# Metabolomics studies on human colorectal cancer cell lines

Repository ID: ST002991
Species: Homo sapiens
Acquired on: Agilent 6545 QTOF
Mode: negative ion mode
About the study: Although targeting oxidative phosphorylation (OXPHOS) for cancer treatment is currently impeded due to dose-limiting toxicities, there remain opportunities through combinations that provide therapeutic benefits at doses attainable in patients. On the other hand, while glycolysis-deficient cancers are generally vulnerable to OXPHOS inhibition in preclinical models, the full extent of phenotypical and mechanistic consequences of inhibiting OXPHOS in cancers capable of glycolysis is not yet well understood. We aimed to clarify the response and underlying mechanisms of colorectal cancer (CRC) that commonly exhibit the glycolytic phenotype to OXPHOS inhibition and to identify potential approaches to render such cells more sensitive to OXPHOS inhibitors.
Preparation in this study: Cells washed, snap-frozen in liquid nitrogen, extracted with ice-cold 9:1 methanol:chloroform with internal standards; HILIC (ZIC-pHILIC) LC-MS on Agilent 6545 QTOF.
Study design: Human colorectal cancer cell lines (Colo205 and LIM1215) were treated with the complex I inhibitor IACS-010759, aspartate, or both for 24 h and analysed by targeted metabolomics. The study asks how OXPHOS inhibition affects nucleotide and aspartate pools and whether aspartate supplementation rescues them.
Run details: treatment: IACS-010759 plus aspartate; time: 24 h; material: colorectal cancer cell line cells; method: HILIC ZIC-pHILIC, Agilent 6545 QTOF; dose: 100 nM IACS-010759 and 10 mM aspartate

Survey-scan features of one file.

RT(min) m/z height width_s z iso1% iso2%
30.37 190.031 6.6e3 124 - - -
30.37 128.022 6.3e3 22 - - -
30.37 96.979 6.0e3 11 - - -
30.37 1047.907 5.9e3 23 1 28 -
30.37 440.895 5.8e3 9 - - -
30.37 817.144 5.5e3 66 - - -
30.37 335.903 5.3e3 7 - - -
30.37 247.451 5.0e3 4 - - -
30.37 835.155 3.5e3 44 1 70 -
30.37 183.012 3.0e3 19 - - -
30.37 259.920 2.6e3 12 - - -
30.37 254.001 2.4e3 7 - - -
30.37 471.118 2.2e3 6 - - -
30.37 78.968 2.1e3 10 - - -
30.37 335.049 1.9e3 5 - - -
30.37 648.819 1.9e3 14 - - -
30.37 707.596 1.8e3 10 - - -
30.38 418.099 5.6e3 5 - - -
30.38 326.031 4.9e3 74 - - -
30.38 233.020 4.5e3 12 - - -
30.38 451.077 4.3e3 99 - - -
30.38 373.082 4.2e3 99 - - -
30.38 648.026 3.5e3 29 1 45 -
30.38 543.849 3.3e3 9 - - -
30.38 312.193 3.0e3 33 - - -
30.38 708.596 2.8e3 20 2 59 -
30.38 326.050 2.6e3 10 - - -
30.38 233.039 2.5e3 36 - - -
30.38 599.097 2.5e3 42 2 68 -
30.38 666.831 2.2e3 15 - - -
30.38 617.165 2.1e3 69 - - -
30.38 329.114 2.1e3 47 - - -
30.38 516.569 1.9e3 9 - - -
30.38 599.155 1.8e3 6 - - -
30.40 255.252 5.9e3 64 - - -
30.40 726.107 4.1e3 18 - - -
30.40 717.600 3.5e3 14 - - -
30.40 605.110 2.8e3 68 1 55 -
30.40 617.100 2.7e3 14 - - -
30.40 251.049 2.6e3 14 - - -
30.40 671.093 2.6e3 38 - - -
30.41 146.025 8.1e3 129 - - -
30.41 146.040 4.4e3 126 - - -
30.41 652.087 4.3e3 12 1 62 -
30.41 818.145 3.6e3 18 - - -
30.41 616.065 3.3e3 57 - - -
30.41 347.125 2.5e3 5 - - -
30.41 665.833 2.5e3 11 - - -
30.41 376.030 2.4e3 13 - - -
30.41 189.031 2.3e3 39 - - -
30.42 86.000 8.3e3 82 - - -
30.42 339.924 5.1e3 76 - - -
30.42 644.959 4.1e3 94 - - -
30.42 342.025 3.7e3 110 - - -
30.42 594.990 2.5e3 7 - - -
30.42 587.856 2.3e3 27 - - -
30.42 808.141 2.0e3 7 - - -
30.43 339.903 8.9e3 81 - - -
30.43 284.267 2.9e3 83 - - -
30.43 517.064 1.9e3 13 - - -
30.44 329.092 4.5e3 91 - - -
30.44 373.104 2.2e3 28 - - -
30.44 96.991 2.1e3 7 - - -
30.44 451.102 2.0e3 15 - - -
30.45 485.880 2.5e3 16 - - -
30.45 241.965 2.1e3 13 - - -
30.47 283.283 5.2e3 72 - - -
30.47 560.900 4.2e3 11 - - -
30.50 981.011 3.5e3 47 - - -
30.51 347.104 2.9e3 33 - - -
30.54 433.092 2.0e3 20 - - -
30.56 828.989 3.1e3 132 - - -
30.56 379.926 2.0e3 5 - - -
30.56 141.924 2.0e3 7 - - -
30.60 164.984 8.3e3 34 - - -
30.60 498.978 3.2e3 18 - - -
30.66 281.003 3.0e3 11 - - -
30.67 163.988 4.9e3 35 - - -
30.67 418.099 4.1e3 5 - - -
30.68 471.965 5.4e3 14 - - -
30.68 297.173 2.4e3 24 - - -
30.70 434.122 3.5e3 5 - - -
30.71 251.030 2.5e3 10 - - -
30.71 717.101 2.4e3 20 - - -
30.71 208.043 2.0e3 20 - - -
30.73 346.935 2.0e3 34 - - -
30.73 111.013 1.9e3 9 - - -
30.76 494.993 3.1e3 5 - - -
30.77 100.934 2.1e3 16 - - -
30.77 293.196 1.9e3 16 - - -
30.78 560.901 4.0e3 8 - - -
30.78 250.976 2.9e3 13 - - -
30.79 844.946 2.5e3 53 - - -
30.80 469.944 2.9e3 93 - - -
30.84 581.958 2.5e3 58 - - -
30.85 166.070 2.2e3 28 - - -
30.86 258.924 2.2e3 5 - - -
30.87 281.003 3.3e3 4 - - -
30.88 416.112 3.0e3 20 - - -
30.88 109.934 2.0e3 24 - - -
30.90 434.124 3.7e3 14 - - -
30.90 799.133 3.1e3 44 - - -
30.90 938.003 3.0e3 135 - - -
30.91 164.003 2.4e3 34 - - -
30.93 326.048 2.1e3 7 - - -
30.94 373.083 3.3e3 19 - - -
30.94 245.918 2.6e3 39 - - -
30.94 339.221 2.3e3 5 - - -
30.95 251.030 2.8e3 8 - - -
30.95 135.985 2.3e3 18 - - -
30.95 250.974 2.3e3 5 - - -
30.95 419.079 2.3e3 9 - - -
30.96 471.965 4.3e3 6 - - -
30.96 329.114 2.4e3 34 - - -
30.97 794.950 4.4e3 90 - - -
30.97 560.900 4.3e3 7 - - -
30.98 708.087 2.4e3 3 - - -
30.99 87.007 2.6e3 30 - - -
30.99 141.924 2.0e3 20 - - -
30.99 138.020 1.9e3 24 - - -
31.00 237.143 4.8e3 20 - - -
31.00 694.957 3.7e3 106 - - -
31.00 165.018 2.4e3 3 - - -
31.00 331.001 2.0e3 9 - - -
31.00 128.021 2.0e3 4 - - -
31.00 693.971 1.9e3 39 - - -
31.02 603.960 5.6e3 46 - - -
31.02 345.000 3.0e3 18 - - -
31.02 562.900 1.9e3 5 - - -
32.73 234.001 3.1e3 13 - - -
32.74 417.093 2.2e3 9 - - -
32.83 249.993 3.3e3 19 - - -
